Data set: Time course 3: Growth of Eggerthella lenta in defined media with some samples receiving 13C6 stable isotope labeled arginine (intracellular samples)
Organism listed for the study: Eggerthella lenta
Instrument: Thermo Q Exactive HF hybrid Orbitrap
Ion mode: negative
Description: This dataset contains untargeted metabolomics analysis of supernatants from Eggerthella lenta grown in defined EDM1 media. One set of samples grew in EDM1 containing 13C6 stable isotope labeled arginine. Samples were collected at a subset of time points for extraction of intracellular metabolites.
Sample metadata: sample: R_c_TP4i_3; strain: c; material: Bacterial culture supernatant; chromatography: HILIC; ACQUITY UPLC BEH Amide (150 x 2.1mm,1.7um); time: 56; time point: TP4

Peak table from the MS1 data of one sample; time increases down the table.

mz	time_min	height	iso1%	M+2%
196.9219	2.53	1.4e4	-	-
379.8658	2.53	1.2e4	-	-
253.0931	2.54	5.9e4	-	-
339.8385	2.54	4.6e4	-	-
214.8213	2.54	2.1e4	-	-
354.0317	2.54	1.8e4	-	-
334.8638	2.54	1.4e4	-	-
242.8878	2.54	1.4e4	-	-
342.0880	2.54	1.1e4	-	-
135.0106	2.55	8.5e4	-	-
390.8378	2.55	1.1e4	-	-
134.0139	2.58	2.3e4	-	-
287.0887	2.59	6.5e4	10	-
304.0788	2.59	5.8e4	-	-
241.0832	2.59	2.9e4	-	-
340.8363	2.59	2.8e4	-	-
214.8244	2.59	1.8e4	-	-
214.9405	2.59	1.7e4	-	-
212.0870	2.59	1.4e4	-	-
187.8155	2.59	1.3e4	-	-
187.9103	2.59	1.3e4	-	-
136.8944	2.59	1.2e4	-	-
417.8550	2.59	1.2e4	-	-
133.0120	2.60	7.7e4	-	-
112.9646	2.60	2.9e4	-	-
146.9072	2.60	1.7e4	-	-
388.8418	2.62	2.6e4	-	-
132.0157	2.63	4.7e4	-	-
103.0401	2.63	3.9e4	-	-
90.9995	2.63	2.2e4	-	-
140.9861	2.64	5.3e4	-	-
90.9881	2.64	5.2e4	-	-
112.9633	2.64	3.3e4	-	-
190.8813	2.64	2.6e4	-	-
212.0171	2.64	2.3e4	-	-
112.9806	2.64	1.2e4	-	-
230.9600	2.65	1.7e4	-	-
87.0452	2.65	1.7e4	-	-
87.0087	2.68	3.7e4	-	-
115.0149	2.68	2.9e4	-	-
155.0020	2.69	1.7e5	-	-
187.9080	2.69	1.3e4	-	-
134.0142	2.70	6.7e4	-	-
145.0314	2.70	2.5e4	-	-
161.0435	2.70	2.0e4	-	-
204.0542	2.70	1.7e4	-	-
191.0734	2.70	1.4e4	-	-
232.0491	2.70	1.2e4	-	-
205.0505	2.71	1.7e4	-	-
233.0454	2.71	1.5e4	-	-
189.0384	2.71	1.4e4	-	-
160.0471	2.71	1.4e4	-	-
115.0208	2.73	1.1e4	-	-
117.0001	2.74	2.6e4	-	-
190.9785	2.75	2.7e4	-	-
212.1336	2.75	2.3e4	-	-
146.9713	2.75	2.0e4	-	-
152.0008	2.75	1.9e4	-	-
231.9988	2.75	1.7e4	-	-
190.9387	2.75	1.6e4	-	-
163.0057	2.75	1.5e4	-	-
143.0350	2.75	1.3e4	-	-
223.9002	2.75	1.2e4	-	-
219.0101	2.76	2.2e4	-	-
159.0085	2.78	7.4e4	18	36
151.0227	2.78	7.0e4	-	-
131.0136	2.78	2.7e4	-	-
202.0194	2.78	2.1e4	-	-
175.0205	2.78	2.0e4	-	-
223.0218	2.78	1.4e4	-	-
168.9895	2.78	1.1e4	-	-
134.0143	2.79	1.0e5	-	-
203.0213	2.79	1.0e5	-	-
61.0102	2.79	8.9e4	-	-
248.0247	2.79	6.8e4	-	-
249.0212	2.79	6.1e4	-	-
196.0079	2.79	5.0e4	-	-
178.0182	2.79	4.2e4	-	-
221.0261	2.79	3.6e4	-	-
107.0129	2.79	3.6e4	-	-
112.9642	2.79	3.3e4	-	-
150.0264	2.79	2.9e4	-	-
103.0246	2.79	2.7e4	-	-
247.0286	2.79	2.6e4	-	-
168.0129	2.79	2.6e4	-	-
195.0114	2.79	2.6e4	-	-
212.0185	2.79	2.3e4	-	-
131.0194	2.79	2.1e4	-	-
150.0021	2.79	1.3e4	-	-
167.0165	2.79	1.2e4	-	-
227.9799	2.79	1.1e4	-	-
179.0145	2.80	5.6e4	-	-
177.0191	2.80	5.2e4	-	-
176.0229	2.80	3.9e4	-	-
246.0087	2.80	1.9e4	-	-
146.9058	2.80	1.9e4	-	-
210.9896	2.80	1.7e4	-	-
218.0137	2.80	1.6e4	-	-
192.9328	2.80	1.6e4	-	-
157.0158	2.80	1.5e4	-	-
222.0255	2.80	1.4e4	-	-
273.8821	2.80	1.1e4	-	-
163.9877	2.80	1.1e4	-	-
132.0158	2.82	1.5e5	-	-
88.0089	2.82	8.7e4	-	-
158.0121	2.82	5.2e4	-	-
220.0299	2.82	3.1e4	-	-
203.0158	2.82	1.9e4	-	-
130.0172	2.82	1.8e4	-	-
195.0269	2.82	1.6e4	-	-
112.9809	2.82	1.6e4	-	-
159.9392	2.82	1.5e4	-	-
190.9178	2.82	1.4e4	-	-
124.9819	2.82	1.4e4	-	-
184.9932	2.82	1.4e4	-	-
255.9027	2.82	1.3e4	-	-
122.0247	2.82	1.1e4	-	-
160.9356	2.83	5.2e4	-	-
61.9970	2.83	4.5e4	-	-
87.0088	2.83	4.1e4	-	-
106.0165	2.83	1.9e4	-	-
150.0234	2.83	1.7e4	-	-
60.0138	2.83	1.5e4	-	-
137.9912	2.83	1.3e4	-	-
247.0052	2.84	3.8e4	-	-
205.8398	2.84	2.5e4	-	-
194.0305	2.84	1.6e4	-	-
233.0090	2.84	1.6e4	-	-
138.9876	2.86	5.0e4	-	-
164.9839	2.86	1.9e4	-	-
231.9949	2.86	1.3e4	-	-
117.9191	2.86	1.3e4	-	-
232.0127	2.86	1.1e4	-	-
151.0197	2.87	2.3e4	-	-
112.9890	2.88	3.3e4	-	-
238.9124	2.88	3.0e4	-	-
174.0242	2.88	2.1e4	-	-
207.0098	2.88	1.5e4	-	-
384.8457	2.89	1.1e4	-	-
228.8839	2.90	1.3e4	-	-
90.9884	2.93	4.6e4	-	-
190.9790	2.93	1.8e4	-	-
84.0091	2.94	3.1e4	-	-
61.9797	2.96	4.3e4	-	-
112.9645	2.96	3.2e4	-	-
190.8821	2.96	2.3e4	-	-
212.0209	2.96	2.1e4	-	-
146.9071	2.96	2.0e4	-	-
212.0634	2.96	1.4e4	-	-
214.8247	2.96	1.4e4	-	-
143.9328	2.96	1.3e4	-	-
122.0247	2.96	1.1e4	-	-
113.0074	2.97	3.5e4	-	-
202.9981	2.97	3.3e4	-	-
212.1305	2.97	2.2e4	-	-
146.9711	2.97	1.8e4	-	-
231.9946	2.97	1.4e4	-	-
277.1845	2.97	1.3e4	-	-
186.1137	2.97	1.2e4	-	-
207.8369	2.98	2.7e4	-	-
263.8526	2.99	2.4e4	-	-
178.0510	2.99	1.5e4	-	-
190.8797	3.00	2.3e4	-	-
136.9914	3.00	1.2e4	-	-
115.0401	3.02	4.2e4	-	-
112.9634	3.02	3.6e4	-	-
112.9813	3.03	1.5e4	-	-
61.9795	3.07	4.4e4	-	-
190.0545	3.08	7.7e4	-	-
146.9723	3.08	1.4e4	-	-
190.9379	3.08	1.2e4	-	-
102.9335	3.08	1.2e4	-	-
212.0865	3.08	1.2e4	-	-
146.9414	3.09	1.4e4	-	-
136.8940	3.09	1.2e4	-	-
130.0874	3.11	1.7e5	-	-
130.0510	3.11	9.4e4	-	-
91.0191	3.11	4.1e4	-	-
113.0068	3.11	2.6e4	-	-
201.9833	3.11	2.3e4	-	-
214.8221	3.11	1.4e4	-	-
231.8660	3.11	1.4e4	-	-
214.9356	3.11	1.4e4	-	-
102.9336	3.11	1.1e4	-	-
91.0064	3.14	3.0e4	-	-
190.9385	3.14	1.3e4	-	-
390.8380	3.16	1.2e4	-	-
191.0563	3.17	2.6e4	-	-
112.9808	3.17	1.4e4	-	-
146.9725	3.17	1.4e4	-	-
90.9888	3.18	2.8e4	-	-
112.9650	3.18	1.8e4	-	-
117.0001	3.21	1.2e4	-	-
326.9036	3.22	1.4e4	-	-
91.0080	3.22	1.3e4	-	-
190.9387	3.22	1.2e4	-	-
206.9218	3.22	1.2e4	-	-
212.0172	3.23	2.4e4	-	-
190.8790	3.23	2.2e4	-	-
174.0595	3.23	2.0e4	-	-
133.0121	3.27	6.0e4	-	-
231.9974	3.27	1.6e4	-	-
218.1035	3.31	7.1e4	-	-
91.0194	3.31	5.4e4	-	-
61.9971	3.31	4.6e4	-	-
113.0072	3.31	3.5e4	-	-
146.9709	3.31	1.9e4	-	-
214.9388	3.31	1.9e4	-	-
212.0868	3.32	1.1e4	-	-
112.9811	3.33	1.3e4	-	-
173.0400	3.33	1.3e4	-	-
136.8944	3.33	1.3e4	-	-
198.0621	3.35	1.7e4	-	-
171.0430	3.36	4.7e4	-	-
187.9075	3.40	1.6e4	-	-
231.9943	3.40	1.4e4	-	-
140.9861	3.41	5.9e4	-	-
270.9429	3.41	1.3e4	-	-
133.0507	3.42	3.7e4	-	-
190.9387	3.42	1.2e4	-	-
100.9337	3.44	1.5e5	-	-
137.0357	3.44	1.1e5	7	-
61.9792	3.44	4.3e4	-	-
190.8810	3.44	2.3e4	-	-
186.1137	3.44	1.2e4	-	-
93.0458	3.45	1.8e4	-	-
210.8675	3.45	1.5e4	-	-
146.9415	3.45	1.2e4	-	-
134.0142	3.46	3.5e4	-	-
212.1294	3.48	1.9e4	-	-
417.8551	3.48	1.2e4	-	-
252.9807	3.48	1.1e4	-	-
214.8221	3.49	2.0e4	-	-
187.8137	3.49	1.7e4	-	-
223.9001	3.49	1.3e4	-	-
119.9470	3.53	2.9e4	-	-
231.8657	3.53	1.4e4	-	-
136.8944	3.53	1.4e4	-	-
112.9806	3.53	1.2e4	-	-
190.9791	3.54	1.9e4	-	-
177.9032	3.54	1.4e4	-	-
111.0200	3.55	1.1e5	-	-
61.9797	3.55	3.7e4	-	-
163.8974	3.55	2.5e4	-	-
117.9191	3.55	1.3e4	-	-
214.0812	3.55	1.3e4	-	-
264.9475	3.55	1.3e4	-	-
342.8530	3.55	1.2e4	-	-
214.8682	3.55	1.1e4	-	-
390.8383	3.55	1.1e4	-	-
90.9879	3.56	5.0e4	-	-
256.8934	3.56	1.3e4	-	-
206.1552	3.56	1.3e4	-	-
484.7911	3.56	1.1e4	-	-
112.9809	3.58	1.3e4	-	-
194.9058	3.58	1.2e4	-	-
140.9861	3.59	5.4e4	-	-
219.9300	3.59	1.1e4	-	-
166.8332	3.59	1.1e4	-	-
249.9221	3.60	2.0e4	-	-
134.8946	3.60	1.9e4	-	-
146.9721	3.60	1.7e4	-	-
91.0199	3.62	5.1e4	-	-
231.9985	3.62	1.4e4	-	-
225.0882	3.63	1.8e4	-	-
190.9387	3.63	1.1e4	-	-
227.8946	3.63	1.1e4	-	-
121.9440	3.65	1.2e4	-	-
140.9861	3.66	5.2e4	-	-
221.8425	3.66	2.6e4	-	-
169.0507	3.66	1.6e4	-	-
229.0388	3.66	1.4e4	-	-
309.8597	3.68	1.1e4	-	-
212.1298	3.70	2.1e4	-	-
116.9973	3.72	4.5e4	-	-
128.0101	3.72	2.1e4	-	-
284.8383	3.73	2.0e4	-	-
162.9400	3.73	1.2e4	-	-
73.0295	3.74	1.2e5	-	-
208.9122	3.74	3.5e4	-	-
284.9317	3.74	2.8e4	-	-
224.8271	3.74	2.2e4	-	-
261.9419	3.74	2.2e4	-	-
379.8653	3.74	2.1e4	-	-
231.8653	3.74	1.7e4	-	-
146.9414	3.74	1.5e4	-	-
301.8957	3.74	1.4e4	-	-
364.8744	3.74	1.4e4	-	-
161.9137	3.74	1.2e4	-	-
190.9182	3.74	1.1e4	-	-
291.2002	3.74	1.1e4	-	-
130.0874	3.75	1.7e5	-	-
216.9442	3.75	1.6e5	5	15
206.9154	3.75	1.1e5	-	-
99.0089	3.75	1.1e5	-	-
233.9357	3.75	1.0e5	-	-
259.8164	3.75	6.2e4	-	-
257.9476	3.75	5.4e4	-	-
241.8848	3.75	4.1e4	-	-
185.0069	3.75	3.7e4	-	-
161.0264	3.75	3.3e4	-	-
269.9114	3.75	3.0e4	-	-
288.9656	3.75	3.0e4	-	-
279.8579	3.75	3.0e4	-	-
199.9420	3.75	2.9e4	-	-
277.8610	3.75	2.5e4	-	-
174.9780	3.75	2.0e4	-	-
301.9221	3.75	1.7e4	-	-
235.9332	3.75	1.7e4	-	-
310.9475	3.75	1.5e4	-	-
214.9490	3.75	1.3e4	-	-
244.8893	3.75	1.2e4	-	-
220.9400	3.75	1.1e4	-	-
201.9971	3.76	9.3e4	-	-
257.0282	3.76	3.3e4	-	-
296.9301	3.76	3.1e4	-	-
243.8814	3.76	3.1e4	-	-
298.9306	3.76	2.6e4	-	-
172.9543	3.76	2.1e4	-	-
253.8270	3.76	1.3e4	-	-
268.9034	3.76	1.1e4	-	-
116.9957	3.78	7.6e4	-	-
212.0170	3.78	2.0e4	-	-
235.9196	3.78	2.0e4	-	-
311.9244	3.78	1.7e4	-	-
237.9305	3.78	1.6e4	-	-
231.0124	3.78	1.2e4	-	-
282.8413	3.79	3.1e4	-	-
161.0456	3.79	1.1e4	-	-
242.8923	3.81	1.1e4	-	-
143.0350	3.82	1.0e5	10	-
99.0452	3.82	2.1e4	-	-
222.8301	3.82	1.9e4	-	-
299.8664	3.82	1.7e4	-	-
258.8192	3.82	1.5e4	-	-
256.8222	3.82	1.5e4	-	-
263.8897	3.83	1.9e4	-	-
135.0106	3.86	7.5e4	-	-
113.0086	3.86	2.7e4	-	-
91.0075	3.86	2.1e4	-	-
66.0098	3.86	2.0e4	-	-
297.8694	3.86	1.7e4	-	-
190.9791	3.86	1.6e4	-	-
214.9403	3.86	1.5e4	-	-
187.9103	3.86	1.3e4	-	-
246.9279	3.86	1.1e4	-	-
61.9797	3.87	3.9e4	-	-
176.0388	3.87	1.6e4	-	-
122.0248	3.87	1.4e4	-	-
315.8336	3.93	5.3e4	-	-
115.0208	3.93	3.8e4	-	-
113.9263	3.93	2.1e4	-	-
146.9715	3.93	1.5e4	-	-
231.9962	3.93	1.5e4	-	-
269.9903	3.93	1.3e4	-	-
135.0107	3.95	7.6e4	-	-
188.9493	3.95	5.9e4	-	-
197.8080	3.95	5.8e4	-	-
195.8110	3.95	4.5e4	-	-
342.8530	3.95	1.4e4	-	-
194.8557	3.95	1.1e4	-	-
171.9470	3.96	6.0e4	-	-
219.8455	3.96	4.2e4	-	-
317.8305	3.96	3.7e4	-	-
174.0020	3.96	2.2e4	-	-
185.9477	3.96	1.7e4	-	-
351.8686	3.96	1.3e4	-	-
290.8540	3.96	1.1e4	-	-
178.9204	3.97	2.3e4	-	-
339.2003	3.97	1.5e4	-	-
114.0245	3.97	1.1e4	-	-
199.8051	3.98	3.2e4	-	-
265.1481	3.98	2.4e4	-	-
385.8739	3.98	1.1e4	-	-
90.9872	3.99	4.6e4	-	-
213.8893	3.99	1.1e4	-	-
112.9628	4.01	3.8e4	-	-
160.0438	4.01	3.2e4	-	-
311.1688	4.01	2.7e4	-	-
261.8926	4.01	2.5e4	-	-
229.9525	4.01	1.6e4	-	-
89.0088	4.01	1.4e4	-	-
447.1349	4.02	2.6e4	-	-
169.8342	4.02	1.4e4	-	-
256.9369	4.02	1.2e4	-	-
180.9732	4.03	1.5e4	-	-
112.9887	4.06	4.4e4	-	-
113.0070	4.06	4.3e4	-	-
112.9911	4.06	1.9e4	-	-
144.9594	4.06	1.8e4	-	-
187.0977	4.06	1.5e4	-	-
91.0075	4.06	1.4e4	-	-
192.9329	4.07	1.3e4	-	-
297.1533	4.07	1.1e4	-	-
113.9890	4.08	5.8e4	-	-
90.9877	4.08	5.2e4	-	-
112.9635	4.08	4.6e4	-	-
90.0278	4.08	3.0e4	-	-
325.1846	4.08	3.0e4	-	-
238.8584	4.08	2.6e4	-	-
